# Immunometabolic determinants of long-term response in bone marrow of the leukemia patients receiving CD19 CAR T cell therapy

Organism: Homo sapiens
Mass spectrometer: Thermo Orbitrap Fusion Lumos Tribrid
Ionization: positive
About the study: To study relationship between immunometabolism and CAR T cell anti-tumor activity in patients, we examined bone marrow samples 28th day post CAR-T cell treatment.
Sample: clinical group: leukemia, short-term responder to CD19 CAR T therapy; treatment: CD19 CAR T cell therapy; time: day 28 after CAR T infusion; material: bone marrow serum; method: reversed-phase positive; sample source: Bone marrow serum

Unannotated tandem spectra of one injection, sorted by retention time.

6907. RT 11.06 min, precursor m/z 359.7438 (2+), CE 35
strong (>30%): 95.0852 178.2906
medium (5-30%): 81.0695 85.1011 97.0644 109.1007 115.0749 121.1010 123.0801 406.2116

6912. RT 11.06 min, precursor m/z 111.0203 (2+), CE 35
strong (>30%): 42.0337 88.5030 97.5082 100.0110 116.9617 134.9723 157.9883
medium (5-30%): 75.9352
weak (<5%): 58.9324 93.9457

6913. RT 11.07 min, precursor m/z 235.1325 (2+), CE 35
strong (>30%): 86.0961
medium (5-30%): 178.2900
weak (<5%): 194.1169

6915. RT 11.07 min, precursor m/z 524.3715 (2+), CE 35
strong (>30%): 104.1066 184.0730 313.2734 359.7437 406.2123 524.3702
medium (5-30%): 95.0852 239.2366 359.2437 360.2430

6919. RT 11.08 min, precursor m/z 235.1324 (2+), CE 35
strong (>30%): 86.0961 87.0995 150.9896 166.9845 167.9823 178.2848 190.9986 194.9796
medium (5-30%): 190.0009 195.9771

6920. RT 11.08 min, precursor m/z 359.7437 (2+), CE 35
strong (>30%): 178.2856 178.2951
medium (5-30%): 99.0435 101.0165 109.1007 361.2708 361.3112 490.8181 512.4189 565.5646

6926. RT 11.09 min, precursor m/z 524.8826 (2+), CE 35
strong (>30%): 104.1068 184.0732 313.2735 359.7439 360.2431 388.2017 406.2124
medium (5-30%): 95.0854 239.2368 314.2770

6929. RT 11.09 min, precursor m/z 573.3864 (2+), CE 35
strong (>30%): 338.1646 478.3279 502.3279
medium (5-30%): 86.0962 163.0152 184.0731 313.2733 337.1666 339.1662 479.3314

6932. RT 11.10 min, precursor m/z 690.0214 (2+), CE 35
strong (>30%): 184.0728 313.2731 359.2431 359.7436 360.2421 406.2118 718.4778
medium (5-30%): 239.2363 331.2834 405.2137

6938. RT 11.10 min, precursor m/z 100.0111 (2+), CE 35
strong (>30%): 43.0177 55.0540 72.0804
medium (5-30%): 44.0493 57.0571 58.0649 70.0648 83.0853 178.2837 178.2939

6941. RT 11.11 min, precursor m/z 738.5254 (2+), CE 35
strong (>30%): 337.1668 478.3284 502.3286
medium (5-30%): 184.0732 313.2735 338.1655 339.1635 408.2472 479.3318 573.3860

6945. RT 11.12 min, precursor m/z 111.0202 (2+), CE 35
strong (>30%): 42.0337 88.5029 100.0108 116.9616
medium (5-30%): 75.9351 97.5081 134.9720 157.9880

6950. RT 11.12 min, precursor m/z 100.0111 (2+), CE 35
strong (>30%): 43.0177 55.0540 59.0601 60.0441
medium (5-30%): 42.0337 44.0493 72.0805 178.2843
weak (<5%): 58.0649 178.2943

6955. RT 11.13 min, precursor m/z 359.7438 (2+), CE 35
strong (>30%): 95.0851 97.0645 99.0437 101.0594 109.1007 111.0804 115.0750 121.1008 123.0799 137.0959

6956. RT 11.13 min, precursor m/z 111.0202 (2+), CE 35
strong (>30%): 42.0337 88.5028 100.0108 116.9615
medium (5-30%): 58.9324 75.9351 97.5081 134.9720 157.9880
weak (<5%): 89.0045

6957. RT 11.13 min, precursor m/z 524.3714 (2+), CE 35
strong (>30%): 104.1068 184.0732 524.3701
medium (5-30%): 86.0963 506.3594

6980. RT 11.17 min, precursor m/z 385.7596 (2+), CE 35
strong (>30%): 81.0695 95.0851 109.1007 121.1007 178.2896 265.2519 339.2882 340.1796 344.1385 414.2169

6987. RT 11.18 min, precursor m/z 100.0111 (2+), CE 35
strong (>30%): 55.0540 72.0805
medium (5-30%): 42.0337 43.0177 44.0493 58.0649 72.0680 83.0852 178.2834 178.2934

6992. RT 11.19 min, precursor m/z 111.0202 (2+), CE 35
strong (>30%): 42.0337 88.5030 97.5083 100.0110 116.9617 134.9724 157.9884
medium (5-30%): 58.9325 75.9352
weak (<5%): 91.0055

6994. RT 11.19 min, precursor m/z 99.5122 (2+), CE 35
strong (>30%): 43.0177 55.0540 59.0602 60.0441
medium (5-30%): 42.0337 44.0129 44.0493 72.0805 101.0706 178.2909

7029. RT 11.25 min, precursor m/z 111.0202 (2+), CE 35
strong (>30%): 42.0336 88.5028 100.0108 116.9615
medium (5-30%): 75.9350 97.5080 134.9720 157.9879
weak (<5%): 58.9324

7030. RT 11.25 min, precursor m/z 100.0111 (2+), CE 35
strong (>30%): 43.0177 55.0540 72.0805
medium (5-30%): 42.0337 44.0493 56.0492 58.0523 58.0649 83.0852 178.2882

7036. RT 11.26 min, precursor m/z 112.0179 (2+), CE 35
strong (>30%): 42.0337 88.5029 100.0108 116.9615
medium (5-30%): 75.9351 97.5081 134.9720 157.9880 178.2874

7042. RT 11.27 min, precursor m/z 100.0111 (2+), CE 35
strong (>30%): 43.0177 55.0540 59.0601 60.0441
medium (5-30%): 42.0337 44.0493 72.0805 178.2848
weak (<5%): 58.0649

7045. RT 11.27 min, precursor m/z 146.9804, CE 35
strong (>30%): 64.9270
medium (5-30%): 105.9534 123.9639
weak (<5%): 91.0539

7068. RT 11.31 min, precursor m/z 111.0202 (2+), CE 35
strong (>30%): 42.0337 88.5028 100.0108 116.9615
medium (5-30%): 58.9324 75.9351 97.5081 134.9720 157.9879
weak (<5%): 178.2848

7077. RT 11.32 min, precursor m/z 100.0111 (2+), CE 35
strong (>30%): 42.0337 43.0177 44.0493 55.0540 72.0805
medium (5-30%): 56.0492 58.0523 58.0649 82.0648 178.2853

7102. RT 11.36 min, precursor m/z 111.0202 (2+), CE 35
strong (>30%): 42.0336 88.5028 97.5081 100.0108 116.9615 134.9720
medium (5-30%): 58.9323 75.9351 157.9879 178.2857

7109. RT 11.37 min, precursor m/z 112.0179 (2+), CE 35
strong (>30%): 42.0336 88.5028 100.0108 116.9615
medium (5-30%): 75.9351 97.5081 134.9720 157.9880
weak (<5%): 58.9324 89.0045

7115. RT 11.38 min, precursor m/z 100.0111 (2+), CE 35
strong (>30%): 55.0540 72.0805
medium (5-30%): 42.0337 43.0177 44.0493 57.0570 58.0649 70.0648 83.0852 178.2892

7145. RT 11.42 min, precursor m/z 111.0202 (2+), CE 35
strong (>30%): 42.0337 88.5029 97.5082 100.0109 116.9617 134.9723 157.9883
medium (5-30%): 43.0177 70.0649 75.9351

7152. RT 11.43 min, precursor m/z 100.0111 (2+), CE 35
strong (>30%): 55.0540 72.0805
medium (5-30%): 42.0337 43.0176 44.0493 56.0492 57.0571 58.0648 70.0648 178.2865

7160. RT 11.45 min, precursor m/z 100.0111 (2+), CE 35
strong (>30%): 43.0177 55.0540 59.0601
medium (5-30%): 42.0337 44.0493 60.0441 72.0805

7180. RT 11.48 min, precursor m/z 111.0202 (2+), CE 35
strong (>30%): 42.0337 88.5029 97.5082 100.0109 116.9617 134.9723
medium (5-30%): 43.0177 75.9351 93.9457 157.9883

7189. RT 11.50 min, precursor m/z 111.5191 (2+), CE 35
strong (>30%): 88.5029 100.0108 116.9616
medium (5-30%): 42.0337 75.9351 97.5081 111.5188 134.9721 157.9880

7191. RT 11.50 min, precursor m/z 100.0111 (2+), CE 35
strong (>30%): 43.0177 55.0540 72.0805
medium (5-30%): 42.0337 44.0493 56.0492 58.0649 70.0648 83.0852 178.2923

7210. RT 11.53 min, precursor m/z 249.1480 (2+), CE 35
strong (>30%): 81.0695 95.0851 109.1009 149.5996 149.6094 149.6197 149.6294 249.1475
medium (5-30%): 125.0900 189.1271

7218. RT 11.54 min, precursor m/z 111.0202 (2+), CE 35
strong (>30%): 42.0337 88.5029 97.5082 100.0109 116.9616 134.9722
medium (5-30%): 43.0177 75.9351 157.9882
weak (<5%): 93.9457

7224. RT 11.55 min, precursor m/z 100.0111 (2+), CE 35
strong (>30%): 55.0540 72.0805
medium (5-30%): 42.0336 43.0177 44.0493 56.0492 57.0570 58.0648 70.0648 83.0852

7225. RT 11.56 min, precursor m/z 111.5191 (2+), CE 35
strong (>30%): 88.5028 100.0108 116.9615
medium (5-30%): 42.0337 75.9350 97.5081 111.5187 134.9720 157.9879
weak (<5%): 89.0045

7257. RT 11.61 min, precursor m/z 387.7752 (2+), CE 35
strong (>30%): 81.0696 95.0852 97.0644 109.1008 113.0593 121.1010 123.0800 169.0853 178.2888 325.1999

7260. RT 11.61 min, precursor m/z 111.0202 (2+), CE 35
strong (>30%): 42.0337 88.5029 97.5082 100.0109 116.9617 134.9723
medium (5-30%): 43.0177 70.0649 75.9351 157.9883

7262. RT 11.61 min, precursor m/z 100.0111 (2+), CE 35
strong (>30%): 55.0540 72.0805
medium (5-30%): 43.0177 44.0493 57.0445 58.0649 70.0648 83.0851 178.2863
weak (<5%): 42.0337

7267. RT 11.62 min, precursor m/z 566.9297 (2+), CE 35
strong (>30%): 95.0853 341.3044 387.2750 387.7748 434.2436
medium (5-30%): 109.1009 267.2679 360.2064 416.2331 433.2452

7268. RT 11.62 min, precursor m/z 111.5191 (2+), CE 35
strong (>30%): 88.5028 100.0108 116.9615
medium (5-30%): 42.0337 75.9351 97.5081 111.5188 134.9720 157.9879
weak (<5%): 89.0045

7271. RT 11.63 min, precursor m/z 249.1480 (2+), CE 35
strong (>30%): 67.0540 81.0696 95.0852 109.1008 149.6050 149.6155 149.6256
medium (5-30%): 149.5952 226.0428 249.1473

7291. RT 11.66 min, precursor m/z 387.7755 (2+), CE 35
strong (>30%): 95.0852 97.0644 123.0800 178.2884
medium (5-30%): 101.0593 109.1008 113.0594 137.0957 169.0852 325.2008

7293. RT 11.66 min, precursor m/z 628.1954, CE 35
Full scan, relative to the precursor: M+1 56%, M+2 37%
strong (>30%): 73.0467 91.0572 223.0636 225.0428 285.0094 299.0616 355.0693 371.1005
medium (5-30%): 281.0508 359.0278

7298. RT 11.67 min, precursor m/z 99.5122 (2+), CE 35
strong (>30%): 43.0176 55.0540 72.0805
medium (5-30%): 42.0336 44.0493 56.0492 58.0648 70.0648 82.0648 83.0852

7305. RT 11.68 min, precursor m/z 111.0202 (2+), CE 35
strong (>30%): 88.5029 100.0108 116.9616
medium (5-30%): 42.0337 43.0177 75.9351 97.5081 134.9721 157.9880
weak (<5%): 70.0648

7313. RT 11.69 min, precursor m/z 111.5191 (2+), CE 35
strong (>30%): 88.5029 100.0108 116.9616
medium (5-30%): 42.0337 75.9351 97.5081 111.5188 134.9720 157.9879
weak (<5%): 43.0177

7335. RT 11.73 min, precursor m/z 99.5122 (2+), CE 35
strong (>30%): 55.0540 72.0805
medium (5-30%): 43.0177 44.0493 56.0492 57.0571 58.0649 70.0648 83.0852
weak (<5%): 42.0337

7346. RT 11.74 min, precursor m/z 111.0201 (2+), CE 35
strong (>30%): 42.0337 88.5029 97.5082 100.0109 116.9617 134.9722
medium (5-30%): 43.0177 75.9351 157.9883
weak (<5%): 93.9457

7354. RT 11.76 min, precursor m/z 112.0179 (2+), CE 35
strong (>30%): 88.5029 100.0108 116.9615
medium (5-30%): 42.0337 75.9351 97.5081 134.9720 157.9880

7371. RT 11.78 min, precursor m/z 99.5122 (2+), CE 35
strong (>30%): 55.0540 72.0805
medium (5-30%): 43.0177 44.0493 57.0570 58.0649 70.0648 83.0851
weak (<5%): 42.0336 56.0492

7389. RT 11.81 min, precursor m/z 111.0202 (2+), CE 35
strong (>30%): 88.5029 100.0108 116.9615
medium (5-30%): 42.0337 43.0177 75.9351 97.5081 134.9720 157.9880

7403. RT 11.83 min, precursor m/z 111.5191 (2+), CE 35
strong (>30%): 88.5029 100.0108 116.9615
medium (5-30%): 42.0337 43.0177 75.9351 97.5081 111.5188 134.9720 157.9880

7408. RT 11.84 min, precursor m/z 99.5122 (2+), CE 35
strong (>30%): 55.0540 72.0805
medium (5-30%): 43.0177 44.0493 57.0445 57.0571 58.0649 70.0649 83.0852
weak (<5%): 82.0648

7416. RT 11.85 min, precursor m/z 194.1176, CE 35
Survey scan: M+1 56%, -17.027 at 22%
strong (>30%): 58.0649 93.0696 134.0596 148.1116 151.0624 166.0858 179.0938 194.1170
medium (5-30%): 60.0442 107.0851

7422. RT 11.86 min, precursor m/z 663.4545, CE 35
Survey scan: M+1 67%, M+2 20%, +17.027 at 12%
strong (>30%): 327.0776 383.1399 439.2024 495.2648 551.3273 607.3897
medium (5-30%): 89.0595 133.0858 251.0461 663.4518

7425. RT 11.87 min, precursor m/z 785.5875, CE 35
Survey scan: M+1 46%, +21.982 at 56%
strong (>30%): 184.0732
medium (5-30%): 86.0961 124.9996 185.0766
weak (<5%): 89.0594 785.5894

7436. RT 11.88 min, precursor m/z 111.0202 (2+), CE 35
strong (>30%): 42.0336 88.5028 97.5081 100.0108 116.9615 134.9720
medium (5-30%): 43.0177 70.0648 75.9350 157.9880

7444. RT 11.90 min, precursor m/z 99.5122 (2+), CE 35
strong (>30%): 43.0177 55.0540 72.0805
medium (5-30%): 42.0337 44.0493 56.0492 57.0570 58.0649 70.0648 83.0852

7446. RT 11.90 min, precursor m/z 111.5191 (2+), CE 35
strong (>30%): 88.5029 100.0108 116.9616
medium (5-30%): 42.0337 43.0177 70.0648 75.9351 97.5081 111.5188 134.9721

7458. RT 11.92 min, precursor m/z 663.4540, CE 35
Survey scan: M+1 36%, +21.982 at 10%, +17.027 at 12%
strong (>30%): 327.0777 383.1401 439.2026 495.2651 551.3275 607.3900
medium (5-30%): 89.0594 663.4526
weak (<5%): 251.0469

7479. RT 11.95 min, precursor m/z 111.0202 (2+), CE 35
strong (>30%): 42.0337 88.5029 97.5081 100.0108 116.9615 134.9721
medium (5-30%): 43.0177 70.0648 75.9351 157.9880

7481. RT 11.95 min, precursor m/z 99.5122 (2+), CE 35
strong (>30%): 55.0540 72.0805
medium (5-30%): 42.0336 43.0177 44.0493 56.0493 58.0649 70.0648 82.0648 83.0852

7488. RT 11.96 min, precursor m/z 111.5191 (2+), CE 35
strong (>30%): 42.0337 88.5029 100.0108 116.9615
medium (5-30%): 43.0177 70.0649 75.9351 97.5081 111.5188 134.9720

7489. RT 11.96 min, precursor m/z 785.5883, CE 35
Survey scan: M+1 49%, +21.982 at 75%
strong (>30%): 184.0732
medium (5-30%): 86.0961 124.9995 185.0766 785.5891

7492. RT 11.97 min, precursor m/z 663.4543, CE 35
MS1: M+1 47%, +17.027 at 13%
strong (>30%): 327.0773 383.1396 439.2021 495.2646 551.3271 607.3900
medium (5-30%): 251.0460 663.4517

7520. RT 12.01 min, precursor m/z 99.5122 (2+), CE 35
strong (>30%): 55.0540 56.0492 72.0804 82.0648
medium (5-30%): 42.0336 43.0176 44.0493 58.0648 70.0648 149.6121

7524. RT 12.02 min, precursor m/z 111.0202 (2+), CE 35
strong (>30%): 88.5028 100.0108 116.9615
medium (5-30%): 42.0337 43.0177 70.0648 75.9351 97.5081 134.9720
weak (<5%): 55.0540

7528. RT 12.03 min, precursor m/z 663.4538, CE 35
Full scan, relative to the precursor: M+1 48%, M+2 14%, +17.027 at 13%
strong (>30%): 327.0775 383.1398 439.2025 495.2650 551.3273
medium (5-30%): 251.0461 607.3898 663.4525

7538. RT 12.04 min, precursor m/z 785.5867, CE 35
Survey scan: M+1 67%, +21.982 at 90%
strong (>30%): 184.0732
medium (5-30%): 86.0962 124.9996 185.0768 785.5891

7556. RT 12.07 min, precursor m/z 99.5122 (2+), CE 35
strong (>30%): 55.0540 72.0805
medium (5-30%): 42.0337 43.0177 44.0493 56.0492 58.0649 82.0648 149.6113 149.6216

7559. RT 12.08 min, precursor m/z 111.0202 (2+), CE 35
strong (>30%): 88.5029 100.0108 116.9616
medium (5-30%): 42.0337 43.0177 55.0540 75.9351 97.5081 134.9721 178.2843

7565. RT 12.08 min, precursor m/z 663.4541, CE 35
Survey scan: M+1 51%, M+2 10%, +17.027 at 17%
strong (>30%): 327.0777 383.1401 439.2027 495.2653 551.3277 607.3904
medium (5-30%): 663.4526

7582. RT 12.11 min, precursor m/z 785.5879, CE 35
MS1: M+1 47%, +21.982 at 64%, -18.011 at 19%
strong (>30%): 184.0732
medium (5-30%): 86.0961 124.9995 185.0766
weak (<5%): 785.5889

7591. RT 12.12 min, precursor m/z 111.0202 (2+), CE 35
strong (>30%): 88.5029 116.9616
medium (5-30%): 42.0337 43.0177 75.9351 79.4976 97.5081 100.0108 178.2882
weak (<5%): 134.9720

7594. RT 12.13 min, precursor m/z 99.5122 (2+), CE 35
strong (>30%): 55.0540 72.0805
medium (5-30%): 42.0336 43.0177 44.0493 58.0649 70.0648 149.6011 149.6108 149.6215

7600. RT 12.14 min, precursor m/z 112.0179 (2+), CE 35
strong (>30%): 88.5028 100.0108 116.9615
medium (5-30%): 42.0337 70.0648 75.9350 97.5081 134.9720
weak (<5%): 89.0045

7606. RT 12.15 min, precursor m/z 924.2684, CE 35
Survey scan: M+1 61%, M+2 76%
strong (>30%): 285.0092 299.0615 355.0692 359.0277 371.1003 429.0878
medium (5-30%): 91.0570 225.0426 281.0505 445.1192

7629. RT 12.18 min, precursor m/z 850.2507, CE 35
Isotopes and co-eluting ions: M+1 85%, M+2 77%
strong (>30%): 73.0466 285.0094 299.0617 355.0695 359.0280 371.1006 429.0882
medium (5-30%): 91.0571 225.0428 281.0508

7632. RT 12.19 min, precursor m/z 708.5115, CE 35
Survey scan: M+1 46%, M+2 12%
strong (>30%): 384.1433 440.2063 441.2092 496.2681 497.2716 552.3307 553.3339 609.3959 665.4596
medium (5-30%): 385.1459

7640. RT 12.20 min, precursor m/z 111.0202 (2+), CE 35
strong (>30%): 88.5028 100.0108 116.9615
medium (5-30%): 42.0336 43.0176 75.9351 79.4975 97.5081 134.9720 178.2900

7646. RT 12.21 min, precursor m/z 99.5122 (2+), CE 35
strong (>30%): 43.0176 55.0540 72.0804
medium (5-30%): 42.0336 44.0493 56.0492 58.0523 58.0648 70.0648 82.0647

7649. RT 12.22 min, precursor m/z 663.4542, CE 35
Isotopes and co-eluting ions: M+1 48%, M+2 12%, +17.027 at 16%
strong (>30%): 327.0776 383.1399 439.2025 495.2651 551.3275 607.3902
medium (5-30%): 663.4525

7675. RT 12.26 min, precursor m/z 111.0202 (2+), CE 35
strong (>30%): 88.5028 100.0108 116.9615
medium (5-30%): 42.0336 43.0177 55.0540 75.9350 79.4975 97.5081 134.9720

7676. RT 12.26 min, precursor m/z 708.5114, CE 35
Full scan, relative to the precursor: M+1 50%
strong (>30%): 383.1401 384.1432 440.2056 496.2694 497.2713 553.3358 609.3976 665.4580
medium (5-30%): 89.0595 327.0778

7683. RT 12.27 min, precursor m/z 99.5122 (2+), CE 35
strong (>30%): 55.0540 72.0805
medium (5-30%): 43.0177 44.0493 57.0571 58.0649 83.0852 149.6054 149.6158 149.6259

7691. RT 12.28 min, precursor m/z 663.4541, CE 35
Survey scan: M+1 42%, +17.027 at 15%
strong (>30%): 327.0773 383.1397 439.2023 495.2645
medium (5-30%): 251.0463 551.3271 607.3898 663.4517

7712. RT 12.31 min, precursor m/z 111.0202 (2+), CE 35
strong (>30%): 88.5028 100.0108 116.9615
medium (5-30%): 42.0336 43.0176 55.0539 75.9350 97.5081 134.9719 178.2889

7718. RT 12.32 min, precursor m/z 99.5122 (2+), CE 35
strong (>30%): 55.0540 72.0804
medium (5-30%): 42.0336 43.0177 44.0493 56.0492 58.0649 70.0648 82.0648 83.0852

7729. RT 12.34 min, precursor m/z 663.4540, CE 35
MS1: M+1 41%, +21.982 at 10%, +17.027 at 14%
strong (>30%): 327.0777 383.1402 439.2026 495.2652
medium (5-30%): 251.0463 551.3278 607.3904 663.4522

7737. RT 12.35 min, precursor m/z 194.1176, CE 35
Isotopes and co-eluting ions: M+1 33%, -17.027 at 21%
strong (>30%): 58.0649 93.0695 134.0596 135.1165 148.1116 151.0623 166.0859 179.0937 194.1171
medium (5-30%): 60.0441

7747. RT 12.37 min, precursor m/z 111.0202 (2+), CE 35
strong (>30%): 42.0337 70.0648 88.5029 100.0108 116.9616
medium (5-30%): 43.0177 55.0540 75.9351 79.4976 93.0695

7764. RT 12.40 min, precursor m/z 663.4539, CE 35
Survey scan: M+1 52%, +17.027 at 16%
strong (>30%): 327.0774 383.1398 439.2024 495.2648 551.3274 607.3895
medium (5-30%): 663.4521
weak (<5%): 251.0459

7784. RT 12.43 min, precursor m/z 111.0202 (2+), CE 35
strong (>30%): 42.0337 43.0177 70.0648 88.5028 116.9615
medium (5-30%): 55.0540 68.0492 75.9351 79.4976 100.0108

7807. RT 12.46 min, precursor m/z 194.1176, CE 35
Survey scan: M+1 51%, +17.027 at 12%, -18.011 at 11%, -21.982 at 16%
strong (>30%): 58.0649 93.0695 134.0596 135.1163 148.1115 151.0622 166.0857 176.1064 179.0933 194.1168

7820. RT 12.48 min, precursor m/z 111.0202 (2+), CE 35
strong (>30%): 43.0176 70.0648 88.5028 116.9614
medium (5-30%): 42.0336 55.0540 79.4975 93.0695 100.0107 149.6191

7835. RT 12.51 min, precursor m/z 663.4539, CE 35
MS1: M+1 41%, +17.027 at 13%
strong (>30%): 327.0777 383.1401 439.2025 495.2650 551.3276 607.3900
medium (5-30%): 663.4519
weak (<5%): 147.1166 251.0468

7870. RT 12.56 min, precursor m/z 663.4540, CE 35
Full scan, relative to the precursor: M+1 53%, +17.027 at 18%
strong (>30%): 327.0773 383.1396 439.2021 495.2644 551.3270
medium (5-30%): 607.3895 663.4520
weak (<5%): 251.0458

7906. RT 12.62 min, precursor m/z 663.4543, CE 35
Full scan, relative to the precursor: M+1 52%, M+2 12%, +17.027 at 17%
strong (>30%): 327.0775 383.1399 439.2024 495.2646 551.3271 607.3896
medium (5-30%): 251.0464 663.4521

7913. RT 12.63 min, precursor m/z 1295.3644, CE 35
strong (>30%): 285.0095 299.0617 355.0695 356.0700 359.0280 371.1006 429.0882
medium (5-30%): 149.0447 225.0429 357.0672

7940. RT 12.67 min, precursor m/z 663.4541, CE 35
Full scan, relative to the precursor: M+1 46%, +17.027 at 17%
strong (>30%): 327.0777 383.1400 439.2025 495.2650 551.3276 607.3903
medium (5-30%): 251.0464 663.4521

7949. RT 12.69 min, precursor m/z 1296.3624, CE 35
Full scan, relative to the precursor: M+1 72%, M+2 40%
strong (>30%): 285.0093 299.0616 355.0692 356.0698 359.0277 371.1004 429.0879
medium (5-30%): 225.0427 357.0671 430.0889

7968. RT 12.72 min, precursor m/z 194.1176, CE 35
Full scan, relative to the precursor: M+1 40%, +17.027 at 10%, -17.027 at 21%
strong (>30%): 58.0649 93.0695 134.0596 135.0435 148.1116 151.0623 176.1064 194.1169
medium (5-30%): 121.0881 166.0857

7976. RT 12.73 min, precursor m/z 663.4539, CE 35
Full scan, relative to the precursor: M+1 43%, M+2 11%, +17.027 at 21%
strong (>30%): 327.0777 383.1401 439.2027 495.2652 551.3272 607.3903
medium (5-30%): 663.4517

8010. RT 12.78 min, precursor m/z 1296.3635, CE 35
strong (>30%): 285.0090 299.0611 355.0689 356.0695 359.0274 371.1001 429.0876
medium (5-30%): 225.0425 357.0666 430.0884

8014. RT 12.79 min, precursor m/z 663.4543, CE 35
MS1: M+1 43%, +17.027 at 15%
strong (>30%): 327.0774 383.1397 439.2021 495.2646 551.3272 607.3898
medium (5-30%): 251.0462 663.4513

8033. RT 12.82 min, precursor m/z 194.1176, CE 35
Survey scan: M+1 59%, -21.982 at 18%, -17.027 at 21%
strong (>30%): 58.0649 93.0695 107.0487 134.0595 135.0435 148.1116 151.0623 176.1065 194.1170
medium (5-30%): 166.0855

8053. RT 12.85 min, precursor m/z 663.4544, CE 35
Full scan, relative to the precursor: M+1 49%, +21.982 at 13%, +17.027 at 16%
strong (>30%): 327.0776 383.1402 439.2025 495.2651 607.3899
medium (5-30%): 251.0464 551.3277 663.4521
weak (<5%): 383.1120

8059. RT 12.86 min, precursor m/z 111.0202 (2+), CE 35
strong (>30%): 43.0176 88.5028 100.0108 116.9615
medium (5-30%): 42.0336 55.0540 70.0648 75.9351 79.4975 93.0695

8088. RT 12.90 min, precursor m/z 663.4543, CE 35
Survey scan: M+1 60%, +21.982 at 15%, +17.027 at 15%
strong (>30%): 327.0775 383.1400 439.2023 495.2650 551.3273 607.3905
medium (5-30%): 251.0463 663.4519

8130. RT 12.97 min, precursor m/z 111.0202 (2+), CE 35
strong (>30%): 42.0337 88.5029 100.0109 116.9616
medium (5-30%): 75.9351 134.9721
weak (<5%): 115.9638 157.9880

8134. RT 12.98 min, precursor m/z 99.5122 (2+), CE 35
strong (>30%): 55.0540 72.0805
medium (5-30%): 44.0493 57.0570 70.0648
weak (<5%): 43.0177

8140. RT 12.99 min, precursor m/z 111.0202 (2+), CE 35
strong (>30%): 42.0337 88.5028 100.0108 116.9615
medium (5-30%): 58.9324 75.9351 97.5081 134.9720 157.9879
weak (<5%): 89.0045

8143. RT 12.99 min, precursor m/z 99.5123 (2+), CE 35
strong (>30%): 55.0540 72.0805
medium (5-30%): 44.0493 57.0571 58.9324 70.0648 149.5970 149.6068 149.6172 149.6272
